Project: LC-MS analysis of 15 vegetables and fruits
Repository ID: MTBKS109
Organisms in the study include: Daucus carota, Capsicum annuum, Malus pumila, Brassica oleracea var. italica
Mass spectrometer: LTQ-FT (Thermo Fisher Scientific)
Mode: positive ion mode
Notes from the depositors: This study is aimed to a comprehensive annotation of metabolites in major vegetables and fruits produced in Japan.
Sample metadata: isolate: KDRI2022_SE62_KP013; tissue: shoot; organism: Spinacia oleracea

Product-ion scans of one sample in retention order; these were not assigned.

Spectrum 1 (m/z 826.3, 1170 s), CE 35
269.1 7
274.3 8
286.9 7
305.0 62
315.0 11
323.0 5
332.8 9
341.1 11
382.2 13
405.9 19
414.9 9
424.5 4
486.1 100
504.0 11
522.0 4
535.1 5
643.9 25
645.1 11
729.3 9
808.0 5

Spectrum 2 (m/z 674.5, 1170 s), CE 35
300.2 21
427.1 33
430.2 17
474.3 71
493.0 100
517.2 10
553.0 30
558.1 35
567.8 35
577.1 11
613.3 16
656.6 20

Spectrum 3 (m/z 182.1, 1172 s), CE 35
135.9 26
164.9 100

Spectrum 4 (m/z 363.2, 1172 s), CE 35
136.0 5
137.0 2
147.7 1
151.9 4
158.1 2
164.9 14
166.0 7
178.9 1
182.0 100
183.0 98
188.9 2
208.6 1
217.0 14
223.1 2
293.2 3
302.3 1
303.2 2
318.7 5
319.9 1
346.2 5
347.1 2
356.4 1

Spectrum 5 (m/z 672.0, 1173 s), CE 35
366.0 25
394.9 16
428.2 25
489.8 14
509.2 19
557.3 15
627.8 31
653.1 100
654.2 18

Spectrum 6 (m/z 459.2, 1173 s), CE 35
181.8 11
194.2 3
224.0 4
242.1 8
245.2 51
248.1 4
260.1 40
277.4 11
278.0 100
279.1 7
287.2 4
309.5 4
325.0 10
328.3 3
361.3 3
368.8 7
384.4 4
413.1 28
415.0 5
418.1 6
421.1 3
441.2 6

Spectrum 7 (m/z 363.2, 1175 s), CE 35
116.9 1
123.9 2
135.8 7
137.1 4
147.9 3
152.1 8
158.0 2
165.0 18
165.9 8
171.0 2
182.0 74
183.0 100
195.1 2
217.0 9
228.1 1
302.1 1
305.2 2
317.4 2
319.1 6
346.0 12
347.2 8
355.2 1

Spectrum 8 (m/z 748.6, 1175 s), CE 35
506.8 16
525.1 25
566.2 22
567.1 100
649.8 26
658.1 70
729.9 23

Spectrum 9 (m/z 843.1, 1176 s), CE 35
358.8 42
447.1 19
465.2 26
481.9 100
508.7 37
618.0 34
646.1 34
661.8 100
686.2 38
790.0 32
806.4 32

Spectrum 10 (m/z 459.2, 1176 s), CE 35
131.9 2
171.0 4
182.0 20
193.9 5
224.2 4
242.0 3
245.1 50
259.1 8
260.0 30
278.0 100
278.9 4
309.2 5
358.1 7
367.3 2
369.0 4
399.0 8
399.9 3
413.0 12
415.4 3
423.2 5
441.4 16
442.2 5

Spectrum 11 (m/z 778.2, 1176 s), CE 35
310.2 5
326.1 6
358.3 5
553.0 4
597.1 100
649.0 4
663.6 4
687.9 3
758.2 6
759.9 5
760.5 1

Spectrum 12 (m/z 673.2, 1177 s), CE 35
309.1 100
378.3 25
491.8 83
495.0 33
556.8 84
654.6 44

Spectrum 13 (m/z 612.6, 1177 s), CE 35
182.0 27
266.9 12
355.2 46
355.9 17
417.3 92
430.3 15
431.2 53
432.1 27
475.0 86
484.2 100
514.1 64
515.1 85
520.2 45
522.1 57
522.8 16
542.3 31
550.3 42
555.4 51
594.0 82
595.1 69

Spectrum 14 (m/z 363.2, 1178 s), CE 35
129.9 2
136.0 7
137.1 4
148.0 2
164.9 7
166.0 7
170.9 2
182.0 76
183.0 100
210.3 2
217.0 25
274.0 4
288.9 2
305.3 2
316.1 2
318.2 6
319.2 3
319.9 1
346.2 7
347.1 2
348.8 4
363.4 2

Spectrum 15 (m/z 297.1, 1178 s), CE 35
279.1 2
281.0 100

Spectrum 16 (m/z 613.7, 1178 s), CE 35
181.7 8
193.8 7
265.0 9
355.2 73
389.0 15
409.3 9
423.1 29
431.9 81
466.2 9
473.4 10
480.2 28
484.0 100
497.2 10
500.1 21
514.8 85
516.0 6
523.1 45
539.4 8
541.0 23
542.7 28

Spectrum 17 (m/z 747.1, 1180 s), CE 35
221.1 53
346.9 81
442.2 42
582.5 100
604.9 62
698.2 51
729.7 35

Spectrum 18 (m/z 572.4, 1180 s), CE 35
279.1 8
323.9 6
329.1 6
348.0 11
373.3 4
390.4 25
391.1 100
409.9 5
473.9 14

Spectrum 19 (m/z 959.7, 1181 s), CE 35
654.3 29
777.8 43
778.4 82
842.7 100
897.6 40

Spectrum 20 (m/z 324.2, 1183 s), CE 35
212.1 4
268.1 100

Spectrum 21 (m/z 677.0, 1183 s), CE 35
317.9 66
496.1 16
503.1 25
526.5 20
561.0 25
597.2 100
633.3 76
659.7 62

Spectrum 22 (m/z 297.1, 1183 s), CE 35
279.1 2
281.0 100

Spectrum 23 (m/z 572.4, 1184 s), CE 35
182.0 12
239.1 4
306.0 5
308.6 4
373.8 3
391.0 100
396.0 8
442.4 2
466.1 15
474.0 28
480.3 11
526.1 3

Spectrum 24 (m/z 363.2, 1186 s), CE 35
136.0 4
146.9 2
164.9 11
182.0 100

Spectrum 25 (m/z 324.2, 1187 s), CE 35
212.0 3
268.1 100

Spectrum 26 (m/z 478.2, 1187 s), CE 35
135.9 1
147.0 6
165.0 17
182.0 100
297.0 1
316.2 1
321.7 1
365.3 1
388.3 3
459.6 2

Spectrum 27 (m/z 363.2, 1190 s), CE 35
135.8 4
165.0 10
181.9 100
317.1 2

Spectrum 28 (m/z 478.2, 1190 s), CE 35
135.9 3
146.9 2
165.0 21
181.9 100
182.9 1
298.2 1
331.2 2
388.2 3
406.1 1
460.1 7
462.4 1

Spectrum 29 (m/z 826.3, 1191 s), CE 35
269.0 11
287.2 3
304.9 3
322.9 10
350.9 11
382.0 16
415.2 6
424.4 10
468.1 10
479.1 21
485.6 7
486.2 100
529.6 9
572.7 6
591.2 5
626.8 9
645.0 31
727.7 3
746.1 4
808.0 39

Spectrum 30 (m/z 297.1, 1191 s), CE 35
279.1 3
281.0 100

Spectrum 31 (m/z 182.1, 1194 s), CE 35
135.9 27
164.9 100

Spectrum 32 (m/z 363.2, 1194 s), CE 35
135.9 3
165.0 9
181.9 100
345.0 1

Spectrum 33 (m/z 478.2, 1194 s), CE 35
136.0 2
146.9 6
165.0 16
181.9 100
406.1 1
460.0 8

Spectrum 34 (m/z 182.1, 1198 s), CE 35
135.9 26
164.9 100

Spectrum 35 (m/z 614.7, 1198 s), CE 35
272.4 51
307.3 22
333.2 36
355.0 44
356.3 77
357.0 54
368.2 36
422.1 33
432.7 85
434.1 42
449.8 43
482.0 24
487.2 100
514.1 43
515.1 25
517.5 62
523.2 57
543.8 43
569.5 37
571.1 40
596.2 73
598.5 61

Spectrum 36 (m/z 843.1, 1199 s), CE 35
462.9 29
489.1 19
498.8 6
530.0 11
572.2 16
581.2 15
618.3 6
643.1 22
661.8 100
713.0 5
819.5 44

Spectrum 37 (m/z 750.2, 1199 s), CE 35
233.3 18
568.9 100
569.8 24
651.8 26
661.7 19
685.9 20
686.5 13
703.7 6

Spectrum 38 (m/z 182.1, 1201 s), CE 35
135.9 24
164.9 100

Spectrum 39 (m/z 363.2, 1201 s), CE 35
119.9 2
136.0 5
137.1 7
146.9 2
148.0 2
152.2 7
156.2 5
165.0 8
166.0 12
181.9 83
182.9 100
216.8 6
239.2 3
245.0 7
289.3 8
318.0 8
318.9 18
328.1 5
342.3 2
346.1 27
352.7 7
357.8 2

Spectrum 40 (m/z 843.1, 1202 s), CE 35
464.9 55
555.8 30
618.0 13
644.2 19
661.9 100
711.0 15
744.4 24
768.9 11
779.2 32

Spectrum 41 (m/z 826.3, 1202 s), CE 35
286.6 46
287.2 27
305.0 56
325.3 32
333.2 16
335.3 8
382.1 35
414.8 27
450.7 34
480.4 29
486.1 100
604.2 9
644.3 17
645.0 15
779.9 8
808.2 30

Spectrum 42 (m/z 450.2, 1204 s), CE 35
135.9 3
146.9 3
164.9 20
181.9 100
273.0 1
359.5 1
432.2 3

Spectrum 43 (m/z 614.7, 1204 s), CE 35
227.4 21
272.2 17
273.3 19
280.0 15
292.1 19
371.0 13
403.0 12
408.2 13
433.0 87
434.0 55
452.2 19
462.3 48
463.5 24
467.3 24
484.3 13
485.3 45
533.9 31
551.4 46
555.4 40
567.9 15
595.2 62
597.2 100

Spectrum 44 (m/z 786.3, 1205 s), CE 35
278.1 5
296.1 18
322.9 15
397.2 7
418.5 12
454.9 38
504.5 6
514.7 20
562.3 7
604.8 29
618.4 8
632.8 8
636.1 52
742.2 17
750.0 12
753.8 19
768.0 100

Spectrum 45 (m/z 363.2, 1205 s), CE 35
122.6 2
136.0 3
152.0 11
164.9 7
166.0 3
168.0 2
177.0 2
181.9 100
183.0 87
185.9 4
232.0 2
265.0 5
318.0 15
319.1 10
320.0 3
332.8 5
335.0 2
335.7 3
346.1 47
352.3 4
355.4 2
357.9 3

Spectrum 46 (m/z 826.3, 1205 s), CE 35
241.3 8
259.0 6
287.1 26
304.8 26
309.0 4
323.2 9
382.2 22
450.6 17
462.3 17
468.0 9
478.6 18
486.1 100
644.9 5
728.0 4
734.7 5
808.3 16

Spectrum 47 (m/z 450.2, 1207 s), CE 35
136.0 8
147.0 2
165.0 19
182.0 100
405.7 1

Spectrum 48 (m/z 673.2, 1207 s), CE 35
482.8 48
492.2 90
539.6 100
558.3 19
574.9 93
611.4 69
626.7 22
641.1 50
654.9 97

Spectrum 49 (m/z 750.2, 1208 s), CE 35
305.9 9
382.5 15
484.6 8
489.8 11
568.2 4
569.1 100
616.8 9
641.9 6
670.2 20
732.5 13

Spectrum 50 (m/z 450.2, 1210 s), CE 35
136.1 5
147.0 4
164.9 15
182.0 100
213.0 1
307.1 2
312.1 1
315.0 1
352.1 3
431.4 2
432.2 4
433.0 2
438.0 3
441.3 1

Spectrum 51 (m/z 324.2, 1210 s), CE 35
111.8 52
212.1 3
226.1 2
268.1 100

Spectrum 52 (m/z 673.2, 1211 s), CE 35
199.1 10
213.0 29
295.1 19
312.1 57
323.8 16
332.1 14
341.8 10
348.2 100
349.2 69
350.1 90
429.4 16
446.9 16
461.3 27
491.9 55
520.2 32
559.1 13
575.2 17
576.3 38
582.0 44
590.9 9
613.0 61
655.1 75

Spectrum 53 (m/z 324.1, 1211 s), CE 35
111.9 91
212.1 3
226.1 5
268.1 100
315.0 2

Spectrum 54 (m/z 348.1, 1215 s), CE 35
118.9 6
135.9 100
329.2 1
330.0 3

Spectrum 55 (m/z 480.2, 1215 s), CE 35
135.9 3
147.0 4
165.0 17
182.0 100
183.4 2
462.1 5
471.5 1

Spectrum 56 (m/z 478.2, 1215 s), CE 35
135.7 2
147.1 3
156.0 2
165.0 16
181.9 100
201.1 2
316.1 3
345.9 5
347.1 8
380.2 2
381.5 2
383.7 2
398.2 3
418.2 3
421.4 2
434.4 4
440.6 3
442.1 3
459.3 5
460.1 26
461.3 5
469.5 2

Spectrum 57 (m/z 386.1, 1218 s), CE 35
118.9 1
123.0 1
136.0 6
147.0 2
164.9 16
181.9 100

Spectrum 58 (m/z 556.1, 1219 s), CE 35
298.0 57
409.1 7
427.1 100
538.1 23

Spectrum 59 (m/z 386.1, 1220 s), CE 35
119.0 1
119.9 1
136.0 3
137.0 4
146.9 2
148.0 3
164.9 12
166.0 14
181.9 71
183.0 100
290.8 5
368.7 1
369.3 1
378.0 1

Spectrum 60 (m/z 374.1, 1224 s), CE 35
119.0 1
122.9 1
135.9 5
146.9 2
164.9 12
181.9 100
356.2 1

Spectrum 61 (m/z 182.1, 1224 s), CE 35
136.0 25
164.9 100

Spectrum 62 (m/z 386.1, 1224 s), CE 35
119.0 1
122.9 1
136.0 6
146.9 3
165.0 15
182.0 100

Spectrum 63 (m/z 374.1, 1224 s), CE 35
123.0 4
129.0 32
135.8 5
137.0 10
157.0 4
164.9 6
166.0 11
182.0 76
183.0 100
197.2 6
225.1 5
242.1 14
244.2 4
247.3 6
262.2 7
270.2 13
316.2 3
357.2 34
358.3 22
365.9 8
366.6 5
369.0 5
